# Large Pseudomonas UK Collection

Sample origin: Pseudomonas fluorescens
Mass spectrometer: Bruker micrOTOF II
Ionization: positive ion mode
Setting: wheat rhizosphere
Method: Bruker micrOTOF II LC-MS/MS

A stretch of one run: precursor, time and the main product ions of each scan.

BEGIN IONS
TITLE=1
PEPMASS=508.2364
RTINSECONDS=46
209.0915 4
227.1010 35
234.1099 3
254.1374 4
340.1781 3
373.1877 3
391.1965 57
392.1997 19
419.1917 39
420.1935 10
437.2037 12
438.2045 4
462.2341 4
490.2362 5
491.2324 3
508.2390 100
END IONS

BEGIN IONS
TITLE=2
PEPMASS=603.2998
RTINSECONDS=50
197.1153 14
233.1097 8
244.1160 100
245.1169 10
261.1143 8
342.1644 8
360.1773 17
407.1828 22
408.1782 9
457.2400 6
504.2417 14
505.2372 5
536.2610 13
600.2640 7
601.2603 6
603.3022 40
END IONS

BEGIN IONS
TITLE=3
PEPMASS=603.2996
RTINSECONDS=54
147.0589 3
169.1174 5
197.1146 12
233.1184 7
244.1167 100
245.1183 17
261.1115 11
262.1127 4
360.1782 17
361.1903 3
407.1811 18
408.1795 5
457.2316 5
492.2307 3
504.2349 14
505.2419 4
536.2575 7
603.3046 35
END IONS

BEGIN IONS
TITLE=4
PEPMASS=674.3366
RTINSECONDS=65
227.0890 4
233.1132 14
234.1194 3
244.1163 100
245.1217 14
246.1255 6
261.1144 10
268.1512 13
403.2236 3
407.1861 9
431.2179 7
504.2346 45
505.2345 16
END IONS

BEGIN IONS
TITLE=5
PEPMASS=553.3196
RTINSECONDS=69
147.0606 4
169.1194 2
183.1342 7
211.1299 16
227.0885 4
244.1171 100
245.1176 14
246.1149 2
292.1897 3
310.1981 9
343.1885 7
407.2520 3
440.2422 6
553.3241 19
END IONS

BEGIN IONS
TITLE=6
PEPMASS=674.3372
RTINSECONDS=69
217.1172 6
226.1052 5
233.1133 16
244.1162 100
245.1154 17
261.1082 13
268.1507 9
313.1364 5
314.1627 5
315.1487 4
332.1317 10
428.2095 4
430.2173 14
431.2187 4
504.2342 41
505.2377 16
527.2726 19
528.2770 8
END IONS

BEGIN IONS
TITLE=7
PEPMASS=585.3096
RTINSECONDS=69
197.1168 10
198.1099 11
199.0923 10
226.1052 28
227.0921 20
229.1058 10
242.1373 12
325.1754 26
339.1913 23
344.1708 100
345.1732 20
371.1838 11
389.1900 8
438.2602 17
469.2207 12
486.2451 63
487.2505 15
585.3173 39
END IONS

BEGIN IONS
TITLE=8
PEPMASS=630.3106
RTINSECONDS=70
217.1066 7
227.0867 7
240.1227 12
244.1167 100
245.1168 23
284.1152 17
342.1765 7
359.1917 7
369.1842 9
370.1861 10
383.2205 13
387.1946 12
391.1899 21
397.2100 7
415.2078 42
416.2039 12
484.2484 7
630.3174 57
END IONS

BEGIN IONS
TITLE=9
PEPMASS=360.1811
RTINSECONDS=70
183.1285 5
217.1184 4
229.1405 100
230.1433 12
247.0986 17
360.1824 4
END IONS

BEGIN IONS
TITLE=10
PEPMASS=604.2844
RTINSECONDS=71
169.1177 28
197.1145 20
227.0896 40
233.1156 29
245.1030 9
261.1121 78
262.1130 12
326.1586 72
327.1631 13
342.1682 13
360.1812 59
361.1853 12
441.2227 33
442.2267 10
461.2295 30
489.2234 100
490.2260 27
604.2892 62
END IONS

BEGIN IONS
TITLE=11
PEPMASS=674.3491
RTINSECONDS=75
217.1194 20
226.1054 17
245.1136 27
313.1371 8
315.1567 12
323.1582 8
333.1644 9
340.1397 6
342.1693 7
413.1939 7
430.2179 51
431.2216 10
470.2311 13
527.2717 100
528.2748 27
557.2667 8
576.3439 6
674.3452 69
END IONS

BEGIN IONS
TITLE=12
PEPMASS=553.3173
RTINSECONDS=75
183.1339 7
200.1238 11
211.1313 12
212.0880 18
229.1407 100
244.1180 8
245.1018 18
308.1490 8
309.1341 23
325.1771 32
326.1926 97
327.1987 14
343.1824 11
389.1967 7
437.7257 12
440.2400 34
441.2381 9
553.3216 25
END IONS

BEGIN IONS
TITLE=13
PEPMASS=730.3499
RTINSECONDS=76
147.0956 1
167.0670 1
215.0733 1
217.1203 8
218.1231 1
226.1414 5
243.0670 1
244.1539 37
245.1500 5
257.0847 2
340.1215 11
341.1259 2
391.2205 3
459.1940 3
487.1891 3
488.2767 12
489.2769 3
730.3567 100
END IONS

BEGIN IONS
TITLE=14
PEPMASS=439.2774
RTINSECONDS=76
183.1350 58
184.1370 5
211.1311 100
212.1341 14
229.1402 30
230.1414 5
255.1579 4
296.2207 2
324.2155 25
325.2207 4
326.1969 30
327.1994 7
328.2074 2
439.2816 9
END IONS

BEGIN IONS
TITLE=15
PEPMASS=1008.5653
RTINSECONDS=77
226.1052 12
230.1013 8
325.1755 17
339.1917 20
438.2583 14
468.2344 37
469.2361 8
539.3087 7
567.3050 44
568.3073 13
581.3233 21
652.3951 13
680.3927 46
681.3938 20
779.4633 100
780.4650 40
781.4673 12
1008.5756 76
END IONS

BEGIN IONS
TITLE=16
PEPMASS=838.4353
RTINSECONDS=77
183.1338 13
217.1182 9
229.1397 9
230.1008 20
245.1150 8
252.1220 13
337.2115 58
338.2166 11
365.2067 37
366.2118 7
376.2097 6
484.2754 6
577.2898 6
594.3185 62
595.3192 15
609.3332 18
610.3342 6
838.4446 100
END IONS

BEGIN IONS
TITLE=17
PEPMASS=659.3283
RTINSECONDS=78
169.0836 10
199.0942 9
217.1201 7
227.0897 23
229.1092 10
245.1039 14
298.1432 7
316.1565 13
326.1637 5
344.1714 100
345.1732 19
360.1868 4
374.1602 4
491.2384 21
492.2415 6
542.2505 5
588.2946 6
659.3353 31
END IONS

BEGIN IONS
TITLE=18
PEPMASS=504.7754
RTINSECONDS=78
136.0573 7
211.1315 6
213.0718 9
217.1184 6
226.1039 10
229.1409 100
230.1105 28
233.1170 7
243.1270 10
249.1485 15
252.1267 9
337.2103 12
339.1902 6
365.2034 9
366.2148 6
438.2598 7
468.2397 11
469.2399 6
END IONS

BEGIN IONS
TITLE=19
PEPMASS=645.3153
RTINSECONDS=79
199.0925 14
217.1211 19
227.0930 21
229.1400 97
244.1172 13
245.1164 15
277.1527 12
326.1768 10
340.1238 19
342.1729 11
344.1698 100
345.1743 16
425.2107 11
455.2529 14
530.2818 28
531.2822 13
588.2945 32
589.2923 14
END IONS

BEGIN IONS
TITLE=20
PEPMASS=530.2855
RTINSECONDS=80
155.0658 11
217.1203 2
229.1427 100
230.1446 14
245.1155 3
256.1321 3
274.1422 5
284.1264 9
285.1307 3
302.1394 10
371.1957 3
376.2104 7
399.1912 4
END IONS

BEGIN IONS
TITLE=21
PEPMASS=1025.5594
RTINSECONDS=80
245.1113 10
342.1694 20
344.1697 13
358.1974 11
427.2579 11
455.2542 27
472.2737 14
486.2601 11
554.3235 12
555.3198 12
583.3168 53
584.3184 18
682.3842 45
683.3904 19
781.4584 18
827.4271 52
828.4295 28
1025.5692 100
END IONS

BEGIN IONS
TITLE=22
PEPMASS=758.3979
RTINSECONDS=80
199.0939 7
217.1198 12
227.0883 18
229.1316 14
245.1143 18
268.1523 8
326.1596 6
344.1707 100
345.1730 25
360.1812 8
387.2241 6
415.2207 8
488.2879 11
491.2383 9
588.2944 64
589.2997 20
756.3992 8
758.4013 11
END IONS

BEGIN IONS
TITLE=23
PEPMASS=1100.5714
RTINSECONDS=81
217.1186 9
229.1401 7
230.0999 15
252.1237 9
263.1251 12
337.2114 58
338.2143 8
365.2073 60
366.2093 13
552.3686 13
581.3326 8
594.3167 82
595.3195 26
609.3321 11
838.4409 21
839.4469 13
871.4710 11
1100.5835 100
END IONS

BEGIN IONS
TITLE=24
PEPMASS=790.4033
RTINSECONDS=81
217.1194 3
229.1416 35
230.1416 5
233.1146 9
245.1154 5
261.1117 13
286.1638 23
337.2138 4
383.2172 66
384.2213 17
390.1695 5
408.1782 9
505.2337 5
530.2864 16
531.2925 6
562.2570 6
627.3452 4
790.4114 100
END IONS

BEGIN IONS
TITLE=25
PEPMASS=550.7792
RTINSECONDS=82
183.1349 18
211.1304 36
212.1355 2
229.1417 100
230.1406 8
306.2059 5
324.2168 16
325.2153 3
342.2267 7
421.2721 5
439.2807 11
440.2860 2
END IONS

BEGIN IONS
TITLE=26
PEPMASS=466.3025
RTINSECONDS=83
158.0657 4
199.1346 7
209.1181 8
213.1491 8
225.1487 4
227.1367 11
237.1511 3
241.1729 4
293.2150 6
295.2153 4
319.2297 31
320.2329 10
337.2406 74
338.2438 17
412.2729 100
413.2758 28
414.2785 4
430.2833 6
END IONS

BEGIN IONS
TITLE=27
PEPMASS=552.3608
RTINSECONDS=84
183.1357 19
211.1300 35
212.1276 5
229.1404 100
230.1405 15
306.2037 8
324.2149 22
325.2195 5
342.2252 9
421.2651 5
439.2778 9
552.3608 18
END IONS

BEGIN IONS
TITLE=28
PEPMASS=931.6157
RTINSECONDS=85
319.2297 8
337.2412 24
338.2433 6
412.2740 100
413.2756 28
414.2788 3
430.2846 51
431.2870 15
432.2885 2
448.2947 21
449.2983 8
466.3055 26
467.3076 7
END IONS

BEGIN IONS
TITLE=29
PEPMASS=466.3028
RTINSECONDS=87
199.1336 5
209.1185 6
211.1336 4
213.1490 7
225.1501 3
227.1346 10
241.1732 4
255.1641 3
293.2129 5
295.2178 3
319.2301 28
320.2328 7
337.2420 52
338.2435 18
412.2745 100
413.2758 26
414.2787 3
430.2832 5
END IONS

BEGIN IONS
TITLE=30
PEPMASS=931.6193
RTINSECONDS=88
319.2301 6
337.2419 20
338.2447 6
412.2751 100
413.2756 25
414.2781 3
430.2849 43
431.2864 14
448.2952 20
449.2974 6
466.3072 23
467.3095 6
END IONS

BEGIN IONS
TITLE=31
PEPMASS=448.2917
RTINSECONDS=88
158.0649 12
199.1280 9
209.1184 8
211.1335 8
213.1479 7
227.1360 14
263.1660 10
264.2530 10
266.2722 7
267.2748 7
293.2127 9
318.1919 11
319.2300 51
320.2310 13
337.2411 100
338.2437 23
412.2737 80
413.2733 29
END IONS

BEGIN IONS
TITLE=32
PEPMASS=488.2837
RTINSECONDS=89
209.1194 1
293.2164 1
319.2314 2
337.2399 3
338.2477 1
412.2730 4
413.2550 8
414.2630 3
431.2623 1
468.2286 1
469.2383 1
470.2773 7
471.2781 2
486.2453 3
488.2871 100
END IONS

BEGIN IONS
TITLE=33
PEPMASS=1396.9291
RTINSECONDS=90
337.2406 10
338.2432 3
412.2743 85
413.2768 21
414.2785 3
430.2846 55
431.2870 16
432.2885 3
448.2950 31
449.2970 9
466.3065 100
467.3091 25
468.3099 3
931.6263 27
932.6290 13
933.6309 4
END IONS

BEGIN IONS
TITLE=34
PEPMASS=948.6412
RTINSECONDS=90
319.2305 2
337.2414 9
338.2420 2
412.2719 37
413.2737 12
430.2838 26
431.2854 8
448.2935 13
449.2956 4
466.3056 36
467.3080 12
468.3116 2
488.2872 100
489.2903 9
504.2510 10
505.2563 3
END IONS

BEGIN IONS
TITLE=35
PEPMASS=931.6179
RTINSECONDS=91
319.2308 6
337.2423 20
338.2459 6
412.2763 100
413.2757 29
414.2779 3
430.2873 49
431.2861 17
432.2888 2
448.2964 24
449.2986 7
466.3075 26
467.3100 7
END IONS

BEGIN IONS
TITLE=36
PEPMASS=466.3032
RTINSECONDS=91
199.1334 5
209.1186 6
211.1332 3
213.1491 6
227.1361 8
241.1730 3
255.1655 3
293.2131 4
295.2195 5
309.2403 3
319.2306 26
320.2331 7
337.2425 50
338.2450 17
412.2752 100
413.2761 27
414.2787 3
430.2834 4
END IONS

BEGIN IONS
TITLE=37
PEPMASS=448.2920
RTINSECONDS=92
158.0655 8
199.1303 15
209.1192 12
213.1481 11
239.1648 8
241.1736 9
243.1612 10
255.1681 7
264.1467 6
293.2168 12
295.2218 13
319.2299 55
320.2340 8
337.2394 86
338.2435 30
358.2237 8
412.2729 100
413.2761 46
END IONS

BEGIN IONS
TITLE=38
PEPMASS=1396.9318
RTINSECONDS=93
337.2405 10
338.2408 3
412.2730 76
413.2755 29
414.2789 3
430.2844 60
431.2876 19
432.2880 4
448.2947 33
449.2970 10
450.2980 2
466.3055 100
467.3091 28
468.3060 6
931.6224 24
932.6277 18
933.6308 4
END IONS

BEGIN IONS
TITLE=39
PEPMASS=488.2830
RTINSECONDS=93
319.2277 1
320.2304 1
337.2379 2
338.2433 1
395.2319 1
412.2718 4
413.2556 6
414.2649 2
452.2581 1
470.2758 6
471.2797 2
486.2400 3
488.2868 100
END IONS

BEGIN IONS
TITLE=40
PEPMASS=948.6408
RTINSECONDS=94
319.2310 3
337.2404 7
338.2506 3
412.2727 36
413.2762 10
430.2843 21
431.2874 7
448.2935 13
449.2976 3
466.3061 33
467.3083 12
488.2879 100
489.2866 9
504.2529 14
505.2583 2
END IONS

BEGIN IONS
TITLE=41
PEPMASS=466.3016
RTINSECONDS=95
199.1336 8
209.1188 12
211.1340 6
213.1493 10
225.1532 5
227.1358 11
239.1663 5
243.1599 5
293.2130 5
295.2198 9
319.2304 34
320.2340 8
337.2415 80
338.2442 22
412.2734 100
413.2781 30
414.2816 4
430.2857 6
END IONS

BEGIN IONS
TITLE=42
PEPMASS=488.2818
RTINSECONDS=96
412.2742 4
413.2565 8
470.2786 12
471.2771 2
486.2374 3
488.2868 100
END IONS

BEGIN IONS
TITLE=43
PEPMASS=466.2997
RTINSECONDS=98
183.1003 5
199.1369 5
201.1464 6
209.1176 13
211.1299 6
213.1475 10
227.1378 8
241.1771 6
263.1655 5
293.2116 5
304.1830 5
319.2299 34
320.2325 10
337.2413 96
338.2446 16
412.2726 100
413.2746 37
430.2877 8
END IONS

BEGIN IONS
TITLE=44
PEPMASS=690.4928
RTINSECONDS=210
280.2542 3
283.2572 5
313.2601 5
549.4773 100
550.4811 34
551.4924 52
552.4928 14
END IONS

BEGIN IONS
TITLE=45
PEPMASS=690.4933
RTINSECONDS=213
239.2233 3
280.2545 4
282.2656 4
311.2440 3
313.2624 6
547.4590 3
549.4769 100
550.4814 45
551.4915 38
552.4950 10
553.5086 2
END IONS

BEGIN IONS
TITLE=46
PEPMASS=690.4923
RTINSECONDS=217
280.2481 4
282.2642 3
311.2460 3
313.2619 4
547.4652 3
549.4785 100
550.4800 38
551.4913 25
552.4945 5
END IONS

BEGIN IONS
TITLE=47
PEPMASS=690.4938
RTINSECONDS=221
280.2506 4
282.2704 2
311.2500 3
313.2623 3
549.4794 100
550.4813 40
551.4916 18
552.4955 4
END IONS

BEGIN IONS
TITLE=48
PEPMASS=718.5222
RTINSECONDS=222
282.2659 7
549.4777 25
550.4739 5
575.4938 35
576.5007 29
577.5109 100
578.5149 43
579.5150 12
END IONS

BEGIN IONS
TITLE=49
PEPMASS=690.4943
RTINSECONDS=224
280.2526 3
311.2468 3
313.2650 2
549.4800 100
550.4813 35
551.4905 14
552.4920 3
END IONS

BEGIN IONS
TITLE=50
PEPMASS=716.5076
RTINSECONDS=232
265.2478 4
280.2500 6
308.2785 3
311.2536 4
312.2479 3
339.2765 3
549.4731 8
550.4769 5
551.4934 4
572.4626 5
573.4689 3
575.4944 100
576.4953 56
577.5065 54
578.5130 11
670.4309 4
713.4802 3
714.4826 4
END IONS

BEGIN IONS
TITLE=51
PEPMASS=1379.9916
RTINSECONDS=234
549.4774 100
550.4807 43
551.4885 15
552.4950 3
690.4979 31
691.5009 12
692.5117 3
END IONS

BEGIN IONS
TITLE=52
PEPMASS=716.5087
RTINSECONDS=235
265.2384 2
280.2497 2
308.2805 3
311.2679 2
339.2745 3
549.4714 6
550.4778 4
551.4750 3
571.4608 3
572.4633 5
573.4772 2
575.4934 100
576.4971 42
577.5091 34
578.5132 9
670.4421 2
713.4819 4
714.7531 3
END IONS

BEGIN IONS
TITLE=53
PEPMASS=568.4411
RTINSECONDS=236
311.2823 38
312.2875 5
328.3032 6
368.3401 100
369.3448 28
END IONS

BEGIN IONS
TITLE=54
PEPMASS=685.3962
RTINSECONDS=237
280.2499 3
313.2612 3
549.4790 100
550.4806 11
685.4000 8
END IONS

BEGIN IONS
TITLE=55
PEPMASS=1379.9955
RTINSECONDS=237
549.4784 100
550.4828 44
551.4873 12
552.4955 5
690.4998 27
691.5021 12
692.5054 4
END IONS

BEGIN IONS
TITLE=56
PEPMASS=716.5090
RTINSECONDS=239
237.2109 2
265.2396 4
280.2531 4
308.2821 2
311.2496 4
339.2787 4
549.4767 5
550.4835 4
572.4594 4
575.4947 100
576.4979 42
577.5082 31
578.5109 6
670.4461 3
713.4879 2
714.4915 3
END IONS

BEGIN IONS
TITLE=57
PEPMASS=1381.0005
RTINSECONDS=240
549.4788 100
550.4819 32
551.4906 12
552.4946 2
690.5011 23
691.5012 12
692.5117 4
END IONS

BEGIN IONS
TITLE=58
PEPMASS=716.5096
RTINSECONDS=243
237.2084 3
265.2391 3
280.2527 5
308.2843 2
311.2495 3
339.2730 3
549.4769 3
575.4954 100
576.4983 40
577.5076 23
578.5140 5
END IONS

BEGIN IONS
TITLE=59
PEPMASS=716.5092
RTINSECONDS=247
265.2400 3
280.2536 4
339.2798 3
575.4947 100
576.4995 37
577.5057 21
578.5132 5
END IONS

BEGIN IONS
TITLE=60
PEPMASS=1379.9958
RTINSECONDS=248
549.4786 100
550.4801 31
551.4890 12
690.5015 28
691.5066 9
692.5116 3
END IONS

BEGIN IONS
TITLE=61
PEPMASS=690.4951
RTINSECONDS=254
280.2498 4
313.2604 3
549.4802 100
550.4832 40
551.4880 11
END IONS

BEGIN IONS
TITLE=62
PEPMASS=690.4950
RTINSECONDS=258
237.2080 2
280.2508 3
313.2613 3
549.4802 100
550.4830 39
551.4888 11
END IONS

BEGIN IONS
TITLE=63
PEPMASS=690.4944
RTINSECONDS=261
280.2512 3
311.2459 2
313.2621 2
549.4796 100
550.4827 37
551.4881 10
END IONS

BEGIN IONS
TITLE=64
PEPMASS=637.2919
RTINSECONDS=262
239.0353 4
295.0971 3
311.2841 3
337.0110 40
338.0266 4
393.0731 32
394.0766 5
469.1059 6
470.1058 4
525.1699 23
526.1747 11
527.1752 3
581.2352 100
582.2353 32
583.2363 8
637.2977 29
END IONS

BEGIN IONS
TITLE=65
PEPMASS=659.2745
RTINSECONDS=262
323.1691 5
656.0669 6
656.3940 4
657.3676 8
659.2797 100
END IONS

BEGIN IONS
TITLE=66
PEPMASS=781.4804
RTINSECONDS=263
311.2797 11
778.4547 4
781.4855 100
END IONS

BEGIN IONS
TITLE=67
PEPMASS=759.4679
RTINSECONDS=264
311.2831 16
575.4939 4
589.5126 4
757.4153 4
759.4747 100
END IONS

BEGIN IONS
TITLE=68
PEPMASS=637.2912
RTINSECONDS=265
239.0360 3
295.0903 2
337.0113 39
338.0176 5
393.0739 26
394.0804 3
469.1090 7
470.1118 3
525.1705 23
526.1700 7
581.2356 100
582.2385 34
583.2389 8
637.2977 30
END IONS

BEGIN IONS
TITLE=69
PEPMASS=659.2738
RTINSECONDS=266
311.2799 8
656.0568 3
656.3882 5
656.7254 3
657.3792 4
659.2802 100
END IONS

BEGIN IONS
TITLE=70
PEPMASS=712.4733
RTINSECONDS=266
163.9916 2
280.2479 5
549.4777 6
571.4602 6
572.4630 2
575.4941 100
576.4982 14
669.4384 5
670.4466 2
709.4183 4
709.7492 3
710.0886 2
712.4796 6
END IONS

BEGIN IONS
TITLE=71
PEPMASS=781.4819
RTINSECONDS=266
311.2815 11
781.4872 100
END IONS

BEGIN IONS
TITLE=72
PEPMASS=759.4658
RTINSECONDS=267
311.2842 14
589.5073 6
759.4736 100
END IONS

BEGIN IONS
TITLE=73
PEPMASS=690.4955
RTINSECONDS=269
280.2510 3
313.2612 3
549.4808 100
550.4840 39
551.4891 11
END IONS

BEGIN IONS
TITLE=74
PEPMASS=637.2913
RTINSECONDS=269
147.1044 2
239.0381 2
311.2794 5
337.0110 43
338.0180 5
393.0742 23
394.0750 7
413.0450 3
469.1070 9
470.1045 2
525.1692 31
526.1708 8
581.2343 100
582.2393 34
583.2369 5
635.3929 3
637.2986 30
END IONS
